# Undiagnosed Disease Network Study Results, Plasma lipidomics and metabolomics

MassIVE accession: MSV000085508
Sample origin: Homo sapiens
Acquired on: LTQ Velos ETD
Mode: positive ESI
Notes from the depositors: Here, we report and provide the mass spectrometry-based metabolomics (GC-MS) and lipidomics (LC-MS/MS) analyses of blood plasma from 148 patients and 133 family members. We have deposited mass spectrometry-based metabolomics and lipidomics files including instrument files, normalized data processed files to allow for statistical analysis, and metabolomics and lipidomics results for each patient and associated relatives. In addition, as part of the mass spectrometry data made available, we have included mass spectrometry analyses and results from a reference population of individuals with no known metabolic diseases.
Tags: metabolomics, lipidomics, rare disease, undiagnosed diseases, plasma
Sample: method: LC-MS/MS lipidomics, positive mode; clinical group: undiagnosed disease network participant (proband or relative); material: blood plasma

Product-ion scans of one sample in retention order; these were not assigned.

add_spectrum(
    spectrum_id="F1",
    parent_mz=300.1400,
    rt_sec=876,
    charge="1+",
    peak_list={113.0091: 3, 168.1362: 8, 171.1028: 3, 176.0230: 4, 177.0721: 3, 180.1089: 3, 185.0974: 3, 207.1464: 7, 215.0038: 8, 228.2845: 3, 229.2676: 5, 239.9778: 35, 242.1975: 11, 250.2690: 4, 261.8436: 3, 264.1263: 10, 265.2268: 18, 266.0222: 3, 270.1691: 5, 272.1588: 5, 282.1605: 100, 283.0848: 82}
)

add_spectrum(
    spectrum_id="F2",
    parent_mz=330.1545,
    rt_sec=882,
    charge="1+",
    peak_list={123.1425: 4, 145.0025: 6, 161.1470: 3, 181.0058: 4, 183.1138: 6, 186.1272: 25, 186.9842: 7, 207.0672: 100, 238.2029: 3, 242.0367: 4, 244.9223: 3, 253.0310: 6, 255.1288: 5, 258.1331: 4, 259.1132: 5, 268.1187: 29, 269.1892: 11, 270.0710: 5, 303.2180: 4, 311.3866: 5, 312.1881: 20, 313.1983: 28}
)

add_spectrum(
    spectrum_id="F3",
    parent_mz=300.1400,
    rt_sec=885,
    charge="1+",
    peak_list={114.0228: 6, 115.0813: 8, 139.0571: 4, 152.1304: 6, 160.0992: 2, 168.1718: 4, 181.9623: 7, 183.1468: 7, 194.1211: 2, 204.8864: 17, 213.8563: 4, 223.1097: 12, 237.1765: 9, 240.2817: 5, 240.9977: 7, 242.3013: 8, 256.1976: 14, 267.2152: 4, 268.1325: 6, 272.2304: 10, 282.1956: 65, 283.1460: 100}
)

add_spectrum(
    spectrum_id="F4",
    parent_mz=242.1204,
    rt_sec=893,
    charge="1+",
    peak_list={113.0606: 3, 130.1640: 9, 142.0206: 9, 144.1835: 3, 166.1223: 9, 167.1831: 11, 168.1958: 4, 172.1648: 11, 181.2026: 14, 182.0611: 100, 185.0678: 4, 196.1129: 21, 197.1171: 4, 200.1686: 24, 200.9395: 6, 206.0327: 13, 207.1141: 14, 208.9044: 4, 210.2254: 6, 214.1643: 17, 223.1271: 20, 225.2215: 54}
)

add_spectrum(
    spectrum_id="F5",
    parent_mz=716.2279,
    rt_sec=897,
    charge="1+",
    peak_list={147.0657: 2, 149.0449: 12, 163.0609: 2, 167.0555: 1, 207.0320: 3, 221.0844: 5, 223.0636: 13, 225.0430: 8, 237.0794: 65, 239.0943: 2, 266.9992: 11, 281.0511: 24, 285.0096: 25, 297.0822: 2, 299.0618: 18, 311.0960: 2, 341.0176: 41, 355.0698: 100, 359.0285: 32, 371.1007: 6, 415.0367: 2, 429.0885: 17}
)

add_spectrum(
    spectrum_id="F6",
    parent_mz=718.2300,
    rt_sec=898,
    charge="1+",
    peak_list={149.0448: 20, 223.0644: 20, 237.0794: 99, 238.0793: 27, 239.0763: 29, 266.9987: 15, 281.0507: 32, 283.0490: 18, 285.0091: 28, 287.0066: 18, 299.0613: 21, 301.0581: 15, 341.0174: 41, 342.0183: 28, 343.0159: 40, 355.0700: 84, 356.0701: 53, 357.0676: 100, 359.0288: 31, 361.0253: 33, 429.0887: 14, 431.0861: 29}
)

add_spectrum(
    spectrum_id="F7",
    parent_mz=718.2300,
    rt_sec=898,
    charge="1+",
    peak_list={281.0305: 4, 283.1171: 4, 297.1331: 4, 299.0518: 4, 343.0432: 5, 355.0404: 13, 356.1017: 10, 357.0264: 17, 371.0208: 14, 372.0801: 8, 373.0641: 17, 429.0203: 47, 430.0396: 36, 431.0169: 100, 445.0806: 15, 446.0663: 12, 447.0511: 41, 521.1060: 7, 653.1425: 9, 668.2109: 17, 669.0623: 72, 683.0405: 62}
)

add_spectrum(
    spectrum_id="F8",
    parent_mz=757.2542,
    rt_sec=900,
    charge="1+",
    peak_list={185.0090: 13, 397.2151: 18, 500.7993: 17, 533.2194: 16, 535.0944: 12, 571.3211: 12, 625.4219: 11, 627.3746: 13, 643.3750: 20, 654.2413: 12, 665.2961: 11, 672.2542: 19, 681.3761: 13, 683.2307: 30, 697.3568: 35, 698.4050: 67, 699.4281: 24, 708.8873: 15, 711.0312: 15, 721.2651: 22, 738.5621: 100, 739.5522: 60}
)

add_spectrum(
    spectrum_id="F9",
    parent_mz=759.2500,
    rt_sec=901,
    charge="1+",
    peak_list={183.9152: 22, 267.9553: 24, 281.1530: 11, 283.2232: 14, 357.2921: 22, 428.9266: 16, 430.3089: 26, 459.2917: 43, 468.2526: 11, 488.9292: 27, 497.5064: 39, 503.8281: 100, 520.9166: 12, 618.7673: 20, 658.5398: 18, 668.4197: 22, 682.1982: 11, 697.7969: 19, 699.4088: 62, 722.7581: 24, 740.5197: 34, 741.6012: 99}
)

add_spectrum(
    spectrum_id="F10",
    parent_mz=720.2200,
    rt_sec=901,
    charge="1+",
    peak_list={355.1166: 9, 356.0999: 17, 357.0427: 20, 358.0795: 9, 359.1097: 12, 373.0880: 20, 375.0689: 9, 429.0449: 16, 430.0682: 22, 431.0765: 96, 432.0287: 72, 433.0500: 82, 446.0825: 11, 447.0964: 36, 448.1475: 20, 449.0785: 40, 466.4031: 9, 654.2802: 9, 669.5116: 14, 670.4653: 20, 671.0837: 100, 685.1793: 89}
)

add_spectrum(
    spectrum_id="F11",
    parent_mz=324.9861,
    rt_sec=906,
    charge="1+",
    peak_list={109.0677: 11, 114.1055: 3, 123.0384: 4, 137.0947: 9, 138.9872: 4, 151.1069: 3, 181.0929: 27, 184.1837: 5, 195.2071: 4, 199.1195: 8, 227.2108: 3, 237.1589: 8, 241.2931: 4, 247.1679: 4, 253.9803: 4, 262.1632: 4, 265.0167: 14, 282.0526: 4, 289.2515: 21, 306.2475: 20, 307.2618: 100, 308.0659: 5}
)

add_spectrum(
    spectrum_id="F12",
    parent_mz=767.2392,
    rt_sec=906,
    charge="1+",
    peak_list={184.0449: 24, 265.1852: 12, 429.1407: 18, 494.3800: 9, 519.3442: 24, 579.5328: 15, 581.4136: 8, 612.0091: 13, 625.5842: 12, 667.2342: 13, 679.9432: 20, 682.2597: 9, 705.4009: 10, 707.5143: 35, 708.5475: 20, 709.5550: 35, 712.9398: 13, 732.4708: 14, 739.4837: 11, 748.5806: 66, 749.5673: 100, 750.5634: 27}
)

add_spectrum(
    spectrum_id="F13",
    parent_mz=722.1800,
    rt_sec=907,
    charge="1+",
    peak_list={720.8021: 1, 720.8536: 1, 720.9163: 1, 720.9695: 1, 721.1843: 100, 721.4143: 1, 722.1856: 88, 722.4433: 1}
)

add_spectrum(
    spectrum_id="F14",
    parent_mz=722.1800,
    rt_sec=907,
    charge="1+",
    peak_list={357.1129: 3, 359.1086: 5, 375.1944: 3, 431.0836: 10, 432.0880: 13, 433.0608: 24, 434.0970: 10, 435.1493: 8, 447.3452: 6, 448.1299: 5, 449.0896: 6, 450.1562: 3, 657.1700: 8, 662.4490: 7, 663.4687: 4, 672.5127: 9, 673.1719: 25, 687.1894: 15, 703.7164: 5, 704.5140: 5, 705.5187: 9, 722.1868: 100}
)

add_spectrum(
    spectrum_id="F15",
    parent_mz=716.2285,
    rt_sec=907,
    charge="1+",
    peak_list={132.9317: 2, 147.0654: 2, 149.0450: 10, 150.1722: 2, 163.0606: 3, 207.0310: 4, 221.0842: 6, 223.0640: 18, 225.0427: 9, 237.0794: 63, 239.0939: 2, 266.9994: 10, 281.0514: 26, 285.0099: 22, 299.0619: 17, 311.0966: 4, 341.0177: 45, 355.0700: 100, 359.0288: 35, 371.1007: 6, 415.0367: 3, 429.0883: 16}
)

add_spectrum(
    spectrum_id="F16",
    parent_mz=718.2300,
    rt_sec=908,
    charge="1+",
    peak_list={281.0993: 5, 282.9745: 5, 297.0481: 5, 343.0266: 6, 354.9993: 13, 356.0145: 13, 357.0217: 21, 371.0441: 12, 372.1204: 12, 373.0715: 18, 429.0039: 55, 430.0248: 32, 431.0328: 100, 445.0853: 14, 445.9991: 18, 447.0153: 34, 520.1345: 5, 521.1692: 5, 653.0754: 11, 668.9579: 96, 682.2668: 8, 683.1882: 64}
)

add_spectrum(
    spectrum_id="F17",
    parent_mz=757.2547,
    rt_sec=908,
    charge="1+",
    peak_list={182.0473: 10, 283.1659: 71, 331.3037: 28, 441.2977: 16, 451.1810: 23, 452.3076: 12, 529.5503: 48, 573.6523: 11, 616.7936: 22, 627.1779: 34, 655.5327: 56, 669.5507: 48, 673.0336: 22, 681.2606: 14, 695.6793: 29, 697.0434: 100, 698.7062: 38, 701.7719: 37, 711.2884: 26, 715.9528: 27, 721.6135: 25, 739.5832: 75}
)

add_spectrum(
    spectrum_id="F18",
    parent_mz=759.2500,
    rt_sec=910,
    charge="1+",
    peak_list={164.8587: 19, 252.2428: 37, 281.2143: 76, 283.1756: 22, 305.2441: 22, 357.1845: 83, 479.3840: 24, 503.0292: 37, 557.5488: 63, 599.6147: 19, 605.4347: 61, 623.3582: 40, 631.5858: 62, 635.4522: 99, 687.3811: 23, 688.7732: 24, 700.5615: 35, 712.2367: 22, 731.7155: 19, 738.2043: 21, 741.5952: 100, 742.3600: 48}
)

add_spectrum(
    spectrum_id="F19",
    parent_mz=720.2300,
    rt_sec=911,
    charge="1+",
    peak_list={357.0244: 20, 358.0999: 10, 359.0325: 9, 373.0632: 12, 374.0631: 13, 375.1041: 11, 429.0823: 8, 430.0784: 23, 431.0169: 83, 432.0770: 55, 432.9897: 71, 446.4466: 11, 447.0992: 17, 448.0773: 27, 449.0352: 35, 465.2512: 10, 655.0492: 22, 670.2654: 23, 671.0847: 100, 684.4189: 9, 685.1026: 62, 702.3506: 14}
)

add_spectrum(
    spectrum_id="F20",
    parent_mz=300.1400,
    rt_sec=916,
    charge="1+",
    peak_list={112.0536: 6, 112.9575: 6, 123.0861: 5, 132.1156: 6, 138.9446: 6, 150.0319: 5, 153.0747: 4, 168.1614: 10, 183.7769: 5, 198.9141: 4, 202.1108: 7, 210.1646: 12, 214.8566: 14, 226.0955: 13, 229.2149: 4, 236.2040: 3, 240.1762: 5, 242.2877: 8, 265.1107: 5, 272.1797: 6, 282.1771: 58, 283.1665: 100}
)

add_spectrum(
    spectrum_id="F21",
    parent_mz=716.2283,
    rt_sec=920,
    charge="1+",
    peak_list={111.8429: 3, 144.8450: 3, 149.0450: 14, 168.0367: 3, 184.0732: 26, 211.9851: 4, 223.0637: 11, 225.0431: 8, 237.0793: 76, 266.9976: 5, 281.0513: 26, 285.0101: 28, 299.0609: 20, 341.0179: 47, 355.0702: 100, 359.0285: 39, 371.1021: 7, 429.0889: 15, 458.4360: 3, 607.7894: 3}
)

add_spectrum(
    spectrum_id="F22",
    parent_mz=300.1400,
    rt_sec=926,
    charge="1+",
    peak_list={81.0525: 6, 98.9254: 10, 105.9691: 30, 140.0887: 16, 153.9478: 16, 167.9267: 17, 173.1722: 5, 181.1576: 8, 199.1797: 7, 211.2368: 9, 213.0956: 10, 220.1293: 13, 222.0565: 6, 237.2755: 29, 240.2893: 34, 244.2885: 10, 245.2031: 27, 254.1104: 10, 272.1750: 8, 282.2626: 58, 283.1694: 100, 288.3459: 6}
)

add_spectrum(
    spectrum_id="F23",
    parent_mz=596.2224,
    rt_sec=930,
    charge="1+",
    peak_list={163.0608: 1, 207.0312: 1, 223.0639: 6, 225.0430: 2, 237.0795: 100, 251.0951: 13, 281.0512: 2, 299.0618: 2, 311.0981: 9, 355.0708: 1}
)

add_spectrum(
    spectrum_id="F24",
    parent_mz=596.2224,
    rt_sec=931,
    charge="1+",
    peak_list={236.9914: 32, 251.0222: 5, 311.0152: 5, 355.0687: 2, 371.0936: 7, 385.0580: 2, 519.0921: 2, 531.8406: 3, 533.0141: 100, 546.9923: 9, 578.3408: 1, 579.3845: 5}
)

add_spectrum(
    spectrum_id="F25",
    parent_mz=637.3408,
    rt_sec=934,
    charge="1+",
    peak_list={225.0373: 1, 228.9836: 1, 281.0555: 3, 297.0633: 2, 311.0534: 4, 315.0647: 2, 319.0023: 2, 337.0800: 3, 353.1207: 5, 367.1504: 11, 375.0408: 39, 385.1995: 4, 417.1162: 3, 431.1071: 100, 581.1678: 3, 605.3204: 1}
)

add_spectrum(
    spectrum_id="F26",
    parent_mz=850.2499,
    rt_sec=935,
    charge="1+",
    peak_list={109.9249: 6, 149.0442: 14, 184.0723: 12, 185.9732: 7, 192.1648: 6, 207.0339: 6, 212.9067: 6, 223.0649: 15, 225.0419: 7, 249.7996: 6, 262.0624: 6, 266.9975: 12, 281.0511: 33, 285.0101: 29, 299.0614: 21, 320.8022: 6, 341.0177: 31, 355.0694: 100, 359.0284: 19, 429.0854: 9, 532.2439: 6, 845.4325: 6}
)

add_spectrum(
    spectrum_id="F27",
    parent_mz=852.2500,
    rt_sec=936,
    peak_list={281.1031: 9, 282.9796: 83, 341.1177: 8, 355.0240: 52, 356.0486: 26, 356.9994: 41, 371.0300: 15, 372.0742: 8, 373.0719: 12, 429.0746: 10, 431.0783: 12, 445.1187: 11, 447.0979: 17, 502.9207: 8, 505.1328: 11, 570.5482: 40, 579.1232: 9, 592.5187: 30, 610.4812: 10, 814.9465: 7, 815.9733: 24, 817.0621: 100}
)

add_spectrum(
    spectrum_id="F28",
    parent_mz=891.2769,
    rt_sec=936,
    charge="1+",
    peak_list={283.0706: 12, 302.9175: 36, 390.3128: 6, 401.1936: 8, 487.3807: 6, 545.1904: 26, 592.2378: 16, 609.5408: 65, 619.2850: 12, 625.4869: 24, 627.4446: 7, 631.4263: 100, 648.5381: 7, 667.7190: 8, 744.5354: 6, 805.9794: 8, 816.4610: 32, 830.9125: 7, 831.7939: 10, 872.5920: 8, 873.6867: 15, 884.7908: 6}
)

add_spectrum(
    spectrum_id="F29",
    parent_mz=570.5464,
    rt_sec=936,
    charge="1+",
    peak_list={121.0493: 4, 123.0835: 4, 135.0005: 10, 137.0579: 4, 148.9791: 6, 151.1791: 4, 158.1326: 4, 172.1054: 3, 207.1337: 4, 225.1168: 52, 254.2447: 23, 271.2732: 6, 272.2603: 100, 328.2679: 15, 371.1403: 4, 458.1402: 5, 478.4005: 14, 496.4488: 14, 513.3099: 8, 514.2281: 39, 552.4340: 7, 553.4205: 10}
)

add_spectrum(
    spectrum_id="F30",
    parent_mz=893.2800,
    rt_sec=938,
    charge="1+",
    peak_list={265.9054: 87, 283.1426: 16, 299.2141: 9, 304.9277: 7, 447.0276: 9, 510.4164: 8, 610.4550: 24, 627.5745: 56, 628.5686: 28, 632.5667: 100, 633.5398: 47, 649.5839: 68, 650.4030: 15, 731.8167: 7, 747.5652: 19, 748.5044: 29, 777.5111: 7, 794.5959: 17, 795.6390: 10, 807.4128: 10, 856.5543: 7, 875.5255: 12}
)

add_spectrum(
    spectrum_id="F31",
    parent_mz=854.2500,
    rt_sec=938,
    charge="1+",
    peak_list={150.0727: 2, 153.9241: 2, 166.1786: 2, 184.0733: 15, 217.2119: 2, 254.0827: 2, 267.9150: 2, 283.0190: 100, 284.0224: 24, 285.0257: 7, 325.8164: 2, 357.0649: 2, 411.0767: 2, 463.3120: 2, 510.6117: 2, 551.7717: 2, 570.5463: 4, 571.5518: 17, 572.5562: 7, 596.9601: 2, 626.9996: 3, 767.4545: 6}
)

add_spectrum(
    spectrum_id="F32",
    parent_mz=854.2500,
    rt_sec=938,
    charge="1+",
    peak_list={281.0805: 8, 282.9663: 92, 284.0354: 20, 355.1187: 21, 356.0624: 26, 357.0291: 36, 358.0753: 14, 359.0854: 10, 372.1405: 8, 431.0736: 13, 447.0938: 14, 449.1334: 7, 504.9752: 12, 505.9959: 9, 507.0697: 9, 571.6239: 37, 572.4845: 8, 581.1603: 9, 593.4910: 38, 594.6697: 11, 767.4096: 13, 818.9829: 100}
)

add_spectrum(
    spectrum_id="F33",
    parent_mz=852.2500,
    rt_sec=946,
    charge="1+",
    peak_list={281.0919: 17, 282.9321: 97, 341.0356: 7, 355.0794: 46, 356.0760: 27, 357.0500: 32, 371.0575: 18, 373.0468: 9, 428.9823: 8, 431.0844: 19, 444.9572: 6, 447.0411: 20, 503.0145: 8, 505.0677: 7, 570.5562: 28, 577.3540: 6, 578.7926: 16, 592.4685: 27, 815.4812: 19, 816.2775: 16, 817.0724: 100, 834.6606: 6}
)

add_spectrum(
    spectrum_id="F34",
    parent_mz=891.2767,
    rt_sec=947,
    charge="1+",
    peak_list={283.0480: 61, 303.0095: 35, 608.9827: 59, 609.6162: 75, 625.6291: 47, 631.4239: 100, 634.5183: 29, 645.4659: 30, 648.6745: 43, 666.3737: 44, 697.6309: 82, 730.7739: 54, 745.5178: 40, 753.5057: 28, 805.9594: 30, 806.6752: 47, 817.4125: 29, 819.7397: 47, 835.1562: 48, 855.5077: 46, 873.0219: 55, 873.6520: 52}
)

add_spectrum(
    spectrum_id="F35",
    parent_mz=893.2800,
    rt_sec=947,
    peak_list={265.9475: 100, 492.4779: 14, 497.4292: 12, 595.4533: 48, 599.2853: 17, 607.3002: 19, 610.4382: 22, 627.4817: 32, 632.4504: 37, 633.4721: 27, 641.5235: 10, 649.4376: 47, 650.4197: 15, 731.1223: 9, 745.5100: 15, 748.4567: 10, 757.2002: 8, 794.5289: 21, 808.1971: 18, 863.1710: 9, 876.6971: 19, 884.6337: 26}
)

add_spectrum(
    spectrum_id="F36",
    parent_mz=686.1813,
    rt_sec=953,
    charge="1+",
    peak_list={149.0450: 3, 207.0326: 6, 209.0123: 2, 221.0840: 1, 223.0640: 55, 225.0432: 20, 266.9993: 11, 281.0515: 51, 285.0099: 21, 297.0827: 5, 299.0620: 38, 339.0392: 1, 341.0180: 16, 355.0704: 100, 359.0289: 12, 371.1018: 4, 373.0798: 1, 429.0891: 14, 668.4353: 2}
)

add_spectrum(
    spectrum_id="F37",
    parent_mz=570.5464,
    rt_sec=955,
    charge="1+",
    peak_list={121.0181: 5, 123.0595: 5, 125.1216: 2, 134.9951: 10, 137.0637: 6, 149.0578: 7, 151.0790: 4, 153.0437: 3, 158.1509: 4, 163.1218: 4, 172.1874: 3, 177.1730: 2, 207.2183: 3, 225.1720: 44, 254.2701: 23, 272.3156: 100, 328.3404: 16, 371.2695: 2, 478.4662: 3, 496.5076: 14, 514.4581: 4, 553.4575: 4}
)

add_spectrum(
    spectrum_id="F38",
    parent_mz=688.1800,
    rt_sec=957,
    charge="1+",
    peak_list={184.0731: 22, 207.0326: 8, 223.0638: 79, 224.0640: 22, 225.0549: 28, 281.0511: 63, 282.0516: 22, 283.0485: 36, 285.0098: 20, 286.0105: 10, 287.0067: 10, 299.0616: 43, 300.0621: 19, 301.0594: 23, 341.0171: 11, 343.0144: 13, 355.0699: 89, 356.0704: 47, 357.0678: 100, 359.0269: 8, 361.0283: 8, 431.0869: 22}
)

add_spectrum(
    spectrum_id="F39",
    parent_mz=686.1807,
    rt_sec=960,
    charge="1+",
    peak_list={149.0448: 3, 207.0324: 5, 209.0116: 1, 223.0639: 58, 225.0431: 21, 266.9991: 8, 281.0514: 56, 283.0305: 1, 285.0100: 17, 297.0829: 6, 299.0620: 38, 341.0182: 13, 355.0703: 100, 359.0292: 9, 371.1010: 4, 429.0886: 17, 668.4384: 1}
)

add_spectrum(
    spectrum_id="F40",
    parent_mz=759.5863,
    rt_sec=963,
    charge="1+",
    peak_list={352.2500: 13, 425.1771: 11, 430.1191: 16, 502.4540: 15, 504.2202: 17, 569.8759: 16, 573.5912: 13, 574.6475: 19, 610.5280: 12, 618.7094: 12, 633.5704: 11, 659.8912: 15, 697.5571: 12, 699.5712: 35, 700.5739: 49, 701.5861: 54, 715.6653: 12, 723.7204: 11, 729.7952: 15, 741.5757: 57, 742.6166: 13, 759.5856: 100}
)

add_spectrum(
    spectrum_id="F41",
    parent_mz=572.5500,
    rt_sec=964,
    peak_list={121.1022: 6, 123.0033: 8, 135.0108: 14, 136.0164: 7, 137.0204: 9, 149.0382: 8, 150.0172: 5, 151.0656: 5, 158.1335: 5, 172.1836: 5, 207.1236: 5, 225.1617: 49, 226.1597: 36, 254.2470: 24, 255.2507: 18, 272.2613: 92, 273.2547: 100, 274.2387: 11, 328.2397: 11, 329.2905: 17, 497.4600: 23, 515.5400: 6}
)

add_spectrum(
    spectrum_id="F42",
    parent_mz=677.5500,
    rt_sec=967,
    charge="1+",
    peak_list={184.0074: 100, 185.0307: 41, 186.0106: 20, 617.3655: 2, 659.5046: 20}
)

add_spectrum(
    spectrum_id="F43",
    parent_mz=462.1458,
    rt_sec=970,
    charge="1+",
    peak_list={96.9568: 3, 105.0359: 3, 108.1270: 3, 149.0452: 28, 150.0282: 3, 150.0431: 6, 151.9009: 3, 193.0340: 4, 282.1617: 4, 325.4034: 4, 332.0039: 3, 334.6743: 4, 341.0193: 26, 342.0186: 100, 359.0289: 27, 360.0294: 72, 370.8380: 4, 407.9861: 4, 430.0885: 33}
)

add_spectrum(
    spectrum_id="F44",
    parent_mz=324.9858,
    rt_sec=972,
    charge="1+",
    peak_list={122.9709: 19, 127.0237: 9, 137.1553: 22, 166.9987: 14, 181.0795: 14, 195.1846: 8, 201.0512: 9, 207.0828: 22, 226.7919: 14, 237.2759: 9, 265.2452: 15, 268.2439: 12, 271.3069: 9, 279.2855: 11, 282.2518: 10, 289.1163: 14, 293.3418: 28, 296.1168: 7, 297.1185: 23, 306.2828: 28, 307.3295: 100, 308.2907: 6}
)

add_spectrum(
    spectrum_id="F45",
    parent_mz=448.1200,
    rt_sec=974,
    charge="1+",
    peak_list={123.0740: 3, 127.8759: 3, 147.0657: 7, 149.0229: 6, 149.0449: 33, 149.0629: 5, 150.0440: 12, 151.0417: 17, 169.0509: 4, 295.0203: 4, 324.9684: 5, 326.9878: 4, 327.9825: 8, 341.0017: 4, 342.0192: 29, 343.0160: 46, 344.0159: 100, 360.0301: 18, 361.0269: 38, 362.0267: 85, 384.8862: 4, 432.0824: 5}
)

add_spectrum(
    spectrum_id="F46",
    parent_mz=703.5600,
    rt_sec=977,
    peak_list={184.0501: 100, 185.0567: 31, 186.0181: 11, 684.5272: 5, 685.5456: 11}
)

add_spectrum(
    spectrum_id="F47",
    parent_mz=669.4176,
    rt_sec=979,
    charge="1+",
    peak_list={230.1109: 3, 271.1782: 6, 281.2556: 7, 333.2404: 5, 338.1825: 3, 413.1749: 6, 415.4852: 2, 437.4079: 2, 444.3832: 4, 482.4205: 3, 497.2655: 3, 523.3463: 5, 531.6244: 4, 544.4709: 16, 545.5214: 25, 568.8868: 4, 578.5962: 3, 610.0339: 3, 611.3347: 100, 612.5977: 17, 651.5360: 10, 652.2548: 4}
)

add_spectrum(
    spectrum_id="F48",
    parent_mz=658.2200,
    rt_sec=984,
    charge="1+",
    peak_list={163.0606: 7, 165.0568: 1, 181.0709: 1, 237.0796: 100, 238.0802: 32, 239.0762: 42, 281.0514: 1, 311.0980: 5, 312.0993: 2, 313.0955: 4}
)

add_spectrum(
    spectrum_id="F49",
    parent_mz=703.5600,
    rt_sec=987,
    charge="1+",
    peak_list={184.0184: 100, 185.0117: 33, 186.0056: 17, 683.8493: 1, 684.8126: 2, 685.5278: 18, 703.5623: 2}
)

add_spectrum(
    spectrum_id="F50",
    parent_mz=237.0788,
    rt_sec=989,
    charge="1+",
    peak_list={83.0931: 8, 104.0975: 73, 105.0247: 5, 111.1461: 3, 123.0937: 5, 127.0377: 2, 146.0502: 4, 148.9589: 3, 151.0896: 2, 159.0725: 32, 163.0942: 17, 171.1145: 5, 175.1721: 3, 179.1771: 15, 181.1439: 1, 195.2235: 6, 201.2094: 14, 209.1393: 7, 218.0556: 17, 219.1447: 100}
)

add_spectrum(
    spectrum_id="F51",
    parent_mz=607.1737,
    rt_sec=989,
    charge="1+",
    peak_list={133.0499: 2, 147.0657: 4, 149.0449: 21, 163.0605: 100, 167.0553: 3, 181.0712: 21, 207.0325: 6, 221.0844: 10, 223.0272: 3, 225.0430: 19, 237.0795: 57, 239.0952: 3, 241.0379: 4, 281.0513: 29, 297.0461: 4, 299.0618: 23, 311.0980: 24, 341.0173: 7, 355.0706: 4, 359.0287: 4, 385.1177: 4, 415.0379: 3}
)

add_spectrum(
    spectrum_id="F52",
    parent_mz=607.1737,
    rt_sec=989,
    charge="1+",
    peak_list={132.9700: 6, 148.9133: 7, 162.9243: 80, 180.9481: 6, 206.9366: 5, 223.0686: 3, 224.9260: 1, 236.9632: 100, 237.8623: 1, 280.9848: 7, 294.9440: 2, 311.0023: 80, 355.0320: 5, 384.9915: 80, 429.0220: 6, 503.0149: 2, 551.2233: 4, 589.4385: 2}
)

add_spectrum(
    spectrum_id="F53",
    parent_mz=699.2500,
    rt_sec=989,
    peak_list={183.9535: 55, 222.1210: 17, 269.7397: 24, 291.1674: 13, 293.3249: 10, 294.0828: 10, 409.1746: 9, 429.7961: 17, 458.5200: 16, 518.5963: 16, 536.6508: 37, 575.4534: 27, 584.3550: 17, 609.2501: 11, 612.3594: 16, 625.2809: 14, 639.4199: 69, 640.5556: 100, 653.6849: 15, 655.6329: 10, 671.7049: 15, 681.8647: 42}
)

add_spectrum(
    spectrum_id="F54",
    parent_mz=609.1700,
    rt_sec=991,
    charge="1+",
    peak_list={149.0448: 19, 163.0605: 100, 164.0597: 13, 165.0570: 18, 181.0711: 15, 207.0323: 5, 221.0852: 6, 225.0429: 14, 227.0390: 5, 237.0795: 41, 238.0813: 11, 239.0763: 18, 281.0513: 13, 282.0515: 8, 283.0486: 14, 299.0620: 11, 300.0611: 5, 301.0594: 9, 311.0982: 13, 312.0993: 6, 313.0953: 11, 387.1184: 4}
)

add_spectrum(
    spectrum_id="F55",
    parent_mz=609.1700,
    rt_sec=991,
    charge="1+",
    peak_list={132.9723: 10, 148.9112: 9, 162.9781: 100, 163.9109: 28, 164.9291: 25, 180.9865: 13, 207.0517: 7, 223.2233: 5, 237.0285: 90, 237.9958: 40, 239.0359: 41, 280.8954: 9, 309.2977: 5, 311.0194: 63, 312.0070: 29, 313.0499: 50, 385.0344: 44, 386.0265: 25, 387.0335: 85, 552.3436: 5, 591.4428: 12, 592.4181: 5}
)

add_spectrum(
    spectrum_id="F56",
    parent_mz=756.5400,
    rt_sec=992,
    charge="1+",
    peak_list={124.9998: 3, 184.0734: 100, 185.0771: 23, 186.0778: 10, 756.5288: 2}
)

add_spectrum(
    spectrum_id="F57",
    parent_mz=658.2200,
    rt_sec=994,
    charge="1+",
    peak_list={207.1013: 1, 237.0015: 14, 237.9715: 4, 238.9792: 5, 311.0461: 1, 312.1287: 1, 313.0413: 1, 357.0512: 2, 373.0183: 2, 606.9509: 2, 608.3897: 17, 609.0636: 100}
)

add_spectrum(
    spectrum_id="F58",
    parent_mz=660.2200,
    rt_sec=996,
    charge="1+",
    peak_list={163.0600: 8, 164.0591: 2, 165.0567: 6, 174.0907: 2, 232.0204: 2, 237.0795: 95, 238.0802: 50, 239.0760: 100, 240.0770: 22, 241.0723: 15, 304.0482: 2, 311.0966: 4, 312.0990: 3, 313.0957: 8, 315.0962: 2, 337.1749: 2, 342.1086: 2, 350.7017: 2, 459.8040: 2, 501.4859: 2, 506.7838: 2, 519.4960: 2}
)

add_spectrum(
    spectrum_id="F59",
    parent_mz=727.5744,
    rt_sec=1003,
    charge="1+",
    peak_list={184.0397: 100, 184.9766: 2, 667.5483: 1, 668.4943: 2, 709.5588: 15, 710.5342: 2}
)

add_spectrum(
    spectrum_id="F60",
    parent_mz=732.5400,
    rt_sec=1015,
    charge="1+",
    peak_list={183.9407: 100, 184.9338: 30, 186.0047: 11, 503.1644: 1, 504.2726: 1, 547.2499: 1, 591.3997: 7, 713.5276: 1, 714.5454: 4, 715.5803: 2}
)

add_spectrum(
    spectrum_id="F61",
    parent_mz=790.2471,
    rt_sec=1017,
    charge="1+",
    peak_list={147.0653: 4, 149.0449: 16, 184.0735: 14, 207.0324: 3, 221.0851: 5, 223.0639: 15, 225.0428: 9, 237.0796: 68, 266.9993: 12, 281.0513: 33, 285.0097: 25, 297.0836: 2, 299.0619: 27, 311.0988: 3, 326.9671: 3, 341.0178: 38, 344.9759: 3, 355.0703: 100, 359.0286: 29, 371.1009: 6, 415.0380: 9, 429.0891: 14}
)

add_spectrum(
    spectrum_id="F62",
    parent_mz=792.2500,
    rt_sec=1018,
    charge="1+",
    peak_list={149.0449: 23, 184.0735: 100, 223.0640: 15, 237.0794: 82, 238.0799: 20, 239.0762: 22, 266.9993: 15, 281.0515: 35, 283.0481: 14, 285.0099: 28, 287.0068: 14, 299.0616: 28, 301.0589: 14, 341.0176: 33, 342.0175: 13, 343.0154: 25, 355.0701: 71, 356.0711: 39, 357.0679: 56, 359.0299: 24, 360.0286: 14, 361.0262: 18}
)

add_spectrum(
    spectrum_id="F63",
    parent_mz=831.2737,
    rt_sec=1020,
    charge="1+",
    peak_list={184.1108: 100, 185.1089: 22, 354.9985: 7, 489.4507: 16, 520.2010: 5, 523.4370: 6, 544.1756: 7, 546.1786: 6, 589.5574: 5, 591.4528: 5, 592.4409: 8, 647.6276: 6, 686.5483: 8, 691.5049: 7, 720.4602: 8, 751.0264: 5, 763.5574: 6, 772.5830: 13, 789.4596: 9, 799.7914: 11, 806.1120: 7, 815.7613: 17}
)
